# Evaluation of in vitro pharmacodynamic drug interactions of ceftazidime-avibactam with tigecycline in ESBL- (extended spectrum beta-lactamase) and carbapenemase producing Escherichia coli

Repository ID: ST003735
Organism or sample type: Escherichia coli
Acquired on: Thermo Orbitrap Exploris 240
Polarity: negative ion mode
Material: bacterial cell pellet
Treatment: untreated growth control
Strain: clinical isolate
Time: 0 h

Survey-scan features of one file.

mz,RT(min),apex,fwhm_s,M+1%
730.5392,1.57,6.5e5,3,44
273.1346,1.57,3.8e5,4,-
241.1448,1.57,3.3e5,7,-
285.1346,1.57,2.7e5,3,-
673.4807,1.57,2.1e5,4,-
327.1638,1.57,1.9e5,4,-
171.9579,1.57,1.8e5,3,-
202.9965,1.57,1.4e5,2,-
299.1615,1.57,1.2e5,6,-
241.9686,1.57,7.1e4,4,-
76.5000,1.58,2.1e6,2,-
130.9314,1.58,2.1e6,2,-
203.8692,1.58,1.8e6,2,-
205.8674,1.58,1.7e6,2,-
125.9004,1.58,1.5e6,3,-
269.1397,1.58,1.5e6,3,17
206.9600,1.58,1.3e6,2,-
187.1342,1.58,1.1e6,2,-
85.0296,1.58,1.1e6,3,-
672.4547,1.58,1.1e6,2,73
691.5111,1.58,1.0e6,3,19
197.0822,1.58,9.2e5,4,-
685.4632,1.58,9.1e5,2,84
632.4298,1.58,9.1e5,3,39
728.5234,1.58,8.7e5,3,41
658.4418,1.58,8.2e5,2,58
125.8993,1.58,8.1e5,3,-
704.4877,1.58,8.0e5,2,-
459.2061,1.58,8.0e5,2,-
101.0245,1.58,7.9e5,7,-
700.4874,1.58,7.9e5,21,-
181.0178,1.58,7.4e5,2,-
266.0746,1.58,7.2e5,3,-
659.4468,1.58,7.0e5,2,45
227.1291,1.58,6.7e5,3,-
701.4929,1.58,6.4e5,19,-
76.6114,1.58,6.3e5,2,-
208.9583,1.58,5.9e5,2,-
201.1499,1.58,5.9e5,4,-
79.3906,1.58,5.7e5,2,-
79.6146,1.58,5.5e5,2,-
199.9529,1.58,5.4e5,2,-
712.4919,1.58,5.1e5,3,66
671.4478,1.58,5.1e5,2,108
127.8975,1.58,4.6e5,4,-
674.4772,1.58,4.5e5,4,63
645.4322,1.58,4.4e5,2,123
449.2315,1.58,4.2e5,2,-
732.5187,1.58,4.1e5,2,-
730.5029,1.58,4.1e5,3,27
676.4925,1.58,4.0e5,2,36
257.1397,1.58,3.6e5,3,-
758.5337,1.58,3.5e5,2,-
740.5237,1.58,3.5e5,3,58
187.0977,1.58,3.4e5,4,-
499.2375,1.58,2.9e5,3,-
213.1498,1.58,2.9e5,4,-
91.0554,1.58,2.9e5,2,-
207.8656,1.58,2.8e5,2,-
229.1448,1.58,2.7e5,4,-
267.0909,1.58,2.6e5,3,-
183.1392,1.58,2.5e5,3,-
325.1663,1.58,2.5e5,2,-
684.4592,1.58,2.4e5,4,-
215.1292,1.58,2.3e5,3,-
201.9511,1.58,2.2e5,2,-
241.0307,1.58,2.1e5,2,-
211.1342,1.58,2.1e5,7,-
155.0716,1.58,2.1e5,3,-
76.2760,1.58,2.1e5,2,-
239.9703,1.58,1.9e5,5,-
327.1811,1.58,1.8e5,4,-
127.0766,1.58,1.8e5,3,-
292.8726,1.58,1.8e5,2,-
225.1498,1.58,1.8e5,4,-
199.1341,1.58,1.7e5,12,-
648.4602,1.58,1.5e5,2,-
710.4755,1.58,1.5e5,3,-
79.7260,1.58,1.4e5,4,-
303.7657,1.59,2.1e6,2,-
216.8305,1.59,1.5e6,3,-
169.0985,1.59,1.5e6,2,-
177.0923,1.59,1.5e6,2,-
149.9449,1.59,1.4e6,3,-
269.8897,1.59,1.4e6,2,-
247.8433,1.59,1.3e6,3,-
245.8452,1.59,1.3e6,3,-
305.7636,1.59,1.3e6,2,-
301.7677,1.59,1.2e6,2,-
271.8879,1.59,1.2e6,2,-
173.1185,1.59,1.2e6,3,11
163.0767,1.59,1.0e6,2,-
259.1090,1.59,9.8e5,2,-
200.0932,1.59,9.5e5,2,-
103.9568,1.59,9.5e5,2,-
336.7762,1.59,7.0e5,2,-
199.1091,1.59,7.0e5,2,-
240.8758,1.59,6.5e5,2,-
157.0872,1.59,6.1e5,4,-
356.1042,1.59,5.6e5,2,-
249.8407,1.59,5.3e5,2,-
183.1029,1.59,4.9e5,2,-
275.1404,1.59,4.6e5,4,-
105.9551,1.59,4.6e5,2,-
338.7740,1.59,4.5e5,2,-
71.0139,1.59,4.2e5,3,-
334.7780,1.59,4.1e5,2,-
251.0595,1.59,4.0e5,3,-
159.1029,1.59,3.6e5,4,-
169.0872,1.59,3.4e5,2,-
307.7613,1.59,3.4e5,2,-
213.1135,1.59,3.3e5,2,-
273.8861,1.59,3.0e5,2,-
309.1248,1.59,2.6e5,3,-
218.8283,1.59,2.5e5,2,-
134.0474,1.59,2.2e5,3,-
201.1135,1.59,1.9e5,4,-
243.1240,1.59,1.5e5,3,-
214.1452,1.59,1.4e5,5,-
738.5061,1.59,1.3e5,4,-
405.6603,1.60,1.6e6,2,-
399.6666,1.60,1.3e6,2,-
325.1198,1.60,8.7e5,2,-
464.2788,1.60,7.4e5,4,27
180.9570,1.60,6.2e5,2,-
492.5948,1.60,6.0e5,2,-
407.6580,1.60,5.1e5,2,-
233.0934,1.60,4.4e5,3,-
520.3047,1.60,3.3e5,3,-
494.2894,1.60,3.2e5,3,-
492.2736,1.60,3.1e5,2,-
476.2787,1.60,1.9e5,4,-
143.0715,1.60,1.8e5,8,-
149.0610,1.60,1.6e5,3,-
480.3102,1.60,1.4e5,5,-
194.9739,1.61,1.4e6,3,-
109.0409,1.61,1.3e6,3,-
91.0302,1.61,1.2e6,3,-
132.0569,1.61,9.5e5,9,-
87.0452,1.61,5.1e5,17,-
155.0828,1.61,1.7e5,3,-
153.0672,1.62,1.4e5,3,-
185.0934,1.62,1.3e5,2,-
424.2477,1.63,5.1e5,8,25
319.1303,1.63,2.5e5,5,18
199.0073,1.63,1.5e5,3,-
412.3189,1.63,7.9e4,4,-
230.1400,1.64,7.2e4,5,-
714.0416,1.65,2.7e5,6,43
137.0246,1.65,1.2e5,3,-
285.1126,1.65,1.2e5,4,-
422.2319,1.65,8.3e4,8,-
194.9740,1.66,4.0e5,3,-
171.0679,1.66,3.4e5,3,-
196.0713,1.66,2.6e5,4,-
186.0787,1.66,2.2e5,3,-
159.0678,1.66,1.6e5,3,-
93.0347,1.66,1.5e5,4,-
213.0896,1.66,1.3e5,6,-
183.0679,1.66,9.5e4,6,-
239.1053,1.66,8.6e4,4,-
204.9349,1.66,8.0e4,4,-
389.2917,1.66,7.5e4,59,-
111.0038,1.67,1.3e5,3,-
91.0554,1.68,2.6e5,4,-
163.0403,1.69,1.2e6,4,14
134.8948,1.70,4.4e5,18,-
133.9919,1.70,2.7e5,3,-
186.1138,1.70,2.4e5,7,-
136.8919,1.70,1.7e5,8,-
199.9529,1.70,1.5e5,3,-
163.9085,1.70,1.2e5,4,-
219.0777,1.70,8.6e4,7,-
263.0652,1.70,7.5e4,3,-
106.0412,1.71,8.1e5,3,-
112.0171,1.71,5.9e5,3,-
245.0294,1.71,5.0e5,3,-
265.1481,1.71,2.4e5,5,20
261.0033,1.71,2.3e5,3,-
208.9187,1.71,1.8e5,4,-
193.0233,1.71,1.6e5,4,-
158.8711,1.71,1.3e5,3,-
297.1532,1.71,8.8e4,4,-
167.8369,1.72,1.1e6,10,-
171.8320,1.72,3.4e5,14,-
396.2164,1.72,9.8e4,9,-
210.9166,1.72,8.8e4,6,-
160.9358,1.72,8.7e4,28,-
287.1502,1.72,7.1e4,4,-
165.0196,1.72,7.1e4,4,-
169.8339,1.73,8.3e5,43,-
173.8293,1.73,1.8e5,7,-
285.1458,1.75,5.0e5,7,14
134.8663,1.75,4.4e5,80,-
163.0840,1.75,1.4e5,4,-
136.8634,1.76,4.3e5,9,-
180.0339,1.76,3.5e5,5,-
76.5000,1.76,1.5e5,12,-
253.1197,1.76,9.6e4,7,-
155.8744,1.78,4.3e5,3,-
